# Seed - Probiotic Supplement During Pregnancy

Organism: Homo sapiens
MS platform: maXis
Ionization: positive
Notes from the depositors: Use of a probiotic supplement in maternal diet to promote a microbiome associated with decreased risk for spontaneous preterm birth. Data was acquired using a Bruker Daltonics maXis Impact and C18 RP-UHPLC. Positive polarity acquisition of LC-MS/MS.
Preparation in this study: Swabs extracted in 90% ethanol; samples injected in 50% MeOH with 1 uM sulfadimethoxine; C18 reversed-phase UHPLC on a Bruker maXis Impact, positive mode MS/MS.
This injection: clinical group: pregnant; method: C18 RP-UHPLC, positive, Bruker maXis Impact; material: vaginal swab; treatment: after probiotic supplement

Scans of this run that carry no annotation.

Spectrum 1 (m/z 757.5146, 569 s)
MZ                    Relative intensity
184.0750              29.5
365.1339              2.1
757.5177              100.0

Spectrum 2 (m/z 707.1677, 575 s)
MZ                    Relative intensity
115.0764              0.7
184.0733              3.6
299.0658              1.1
300.0609              0.8
342.0235              0.7
343.0188              0.7
355.0738              1.3
357.0668              2.6
373.0985              1.1
707.1679              100.0

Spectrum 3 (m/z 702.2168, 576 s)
MZ                    Relative intensity
184.0751              17.1
223.0653              23.2
281.0519              17.2
299.0652              15.0
341.0179              24.1
355.0708              100.0
356.0701              27.4
359.0275              26.0
371.0995              13.7
429.0858              15.6

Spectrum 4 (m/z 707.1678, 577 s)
MZ                    Relative intensity
80.9502               1.7
184.0746              4.8
223.0652              2.6
281.0536              2.2
283.0503              1.8
355.0680              2.8
356.0737              2.2
357.0679              2.2
359.0286              1.5
707.1688              100.0

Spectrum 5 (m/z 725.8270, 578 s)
MZ                    Relative intensity
186.1295              6.6
725.8276              100.0

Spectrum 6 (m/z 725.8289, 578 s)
MZ                    Relative intensity
184.8909              3.5
284.8135              5.8
725.8305              100.0

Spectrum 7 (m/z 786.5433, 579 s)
MZ                    Relative intensity
184.0739              73.9
185.0753              2.4
276.2352              3.0
284.8166              5.8
603.5392              2.3
604.5299              3.2
786.5381              100.0

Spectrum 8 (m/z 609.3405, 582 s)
MZ                    Relative intensity
184.8929              7.5
283.2670              5.3
423.3676              16.8
607.3254              30.4
609.3386              100.0

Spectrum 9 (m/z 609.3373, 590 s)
MZ                    Relative intensity
115.9655              4.7
283.2675              5.6
285.0094              4.5
606.4308              3.6
607.2515              3.4
607.3279              45.9
609.3405              100.0

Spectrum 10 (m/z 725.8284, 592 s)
MZ                    Relative intensity
80.9490               2.1
203.0927              1.6
467.3045              2.6
725.8309              100.0

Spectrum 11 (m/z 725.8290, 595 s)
MZ                    Relative intensity
438.2869              2.1
722.5604              1.9
723.5602              2.3
725.8285              100.0

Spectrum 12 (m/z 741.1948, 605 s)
MZ                    Relative intensity
147.0678              39.7
149.0460              45.3
221.0875              24.8
281.0521              100.0
282.0548              18.9
299.0620              74.0
341.0207              37.7
355.0706              26.1
359.0305              28.6
415.0413              24.1

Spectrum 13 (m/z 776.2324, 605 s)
MZ                    Relative intensity
223.0657              33.9
267.0022              32.4
281.0530              37.6
285.0106              25.9
299.0641              29.0
341.0203              30.5
355.0706              100.0
356.0695              41.5
371.0994              35.5
429.0862              25.4

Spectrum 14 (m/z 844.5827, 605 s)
MZ                    Relative intensity
843.5656              8.3
844.0787              8.6
844.5798              100.0

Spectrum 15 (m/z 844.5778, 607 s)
MZ                    Relative intensity
843.5727              10.5
844.0757              6.2
844.4741              1.8
844.5767              100.0

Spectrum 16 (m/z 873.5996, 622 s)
MZ                    Relative intensity
872.5933              7.9
873.0919              6.9
873.5977              100.0

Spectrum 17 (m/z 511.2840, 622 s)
MZ                    Relative intensity
117.9622              6.7
142.9406              100.0
144.9361              9.2
273.7958              4.1
318.7928              16.7
336.8072              5.4
363.7897              16.7
377.7937              3.4
426.7990              3.9
453.7811              4.6

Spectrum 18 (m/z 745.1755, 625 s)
MZ                    Relative intensity
142.9390              3.3
299.0605              3.5
577.4720              4.3
700.8122              3.4
745.1760              100.0

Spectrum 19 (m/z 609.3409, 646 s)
MZ                    Relative intensity
264.2734              8.5
267.0042              7.8
355.0663              6.5
356.0682              3.9
607.3239              44.4
607.4214              3.8
609.3393              100.0

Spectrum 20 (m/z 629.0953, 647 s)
MZ                    Relative intensity
117.9601              6.2
119.9586              6.0
223.0616              8.2
281.0505              6.5
299.0635              7.7
355.0668              6.7
629.0906              100.0

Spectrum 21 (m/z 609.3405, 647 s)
MZ                    Relative intensity
79.0677               5.2
87.0479               6.1
115.9657              12.5
117.9612              6.7
264.2713              26.7
265.2839              9.7
266.9980              5.8
355.0735              6.5
607.3232              45.9
609.3374              100.0

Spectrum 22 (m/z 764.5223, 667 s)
MZ                    Relative intensity
467.3158              2.5
764.5234              100.0

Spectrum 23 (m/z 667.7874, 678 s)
MZ                    Relative intensity
666.7827              9.5
667.1121              12.6
667.4515              96.0
667.5652              3.5
667.7897              100.0
668.1186              68.3

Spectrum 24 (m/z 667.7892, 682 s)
MZ                    Relative intensity
664.4634              1.5
666.1992              1.6
667.7878              100.0

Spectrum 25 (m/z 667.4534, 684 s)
MZ                    Relative intensity
311.2945              1.2
665.5675              1.2
667.4521              100.0

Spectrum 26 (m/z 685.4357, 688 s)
MZ                    Relative intensity
685.4360              100.0

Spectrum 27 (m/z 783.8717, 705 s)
MZ                    Relative intensity
129.9879              3.0
216.9254              2.5
226.9538              6.7
337.1034              2.3
764.5264              3.2
765.8674              2.4
781.1844              4.8
782.1912              3.7
783.8704              100.0

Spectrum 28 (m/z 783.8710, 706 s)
MZ                    Relative intensity
135.0049              2.2
158.9682              3.1
216.9265              3.2
226.9536              4.3
781.1801              5.7
782.2012              2.5
783.8714              100.0

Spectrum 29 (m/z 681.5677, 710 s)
MZ                    Relative intensity
90.9785               4.6
135.0052              6.3
157.1237              3.9
158.9665              5.4
216.9259              5.9
337.1064              4.0
371.2417              5.0
409.2688              4.2
467.3119              7.5
681.5638              100.0

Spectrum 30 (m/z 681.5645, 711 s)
MZ                    Relative intensity
90.9806               3.6
129.9911              3.4
158.9643              4.9
216.9296              2.7
226.9560              6.6
409.2589              2.8
438.2897              3.9
447.2897              3.2
496.3288              3.8
681.5630              100.0

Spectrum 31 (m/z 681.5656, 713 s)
MZ                    Relative intensity
117.9590              4.1
216.9222              4.2
226.9537              10.2
322.2064              4.5
365.1305              4.5
409.2691              4.2
438.2963              4.2
447.2880              3.7
467.3076              4.7
681.5624              100.0
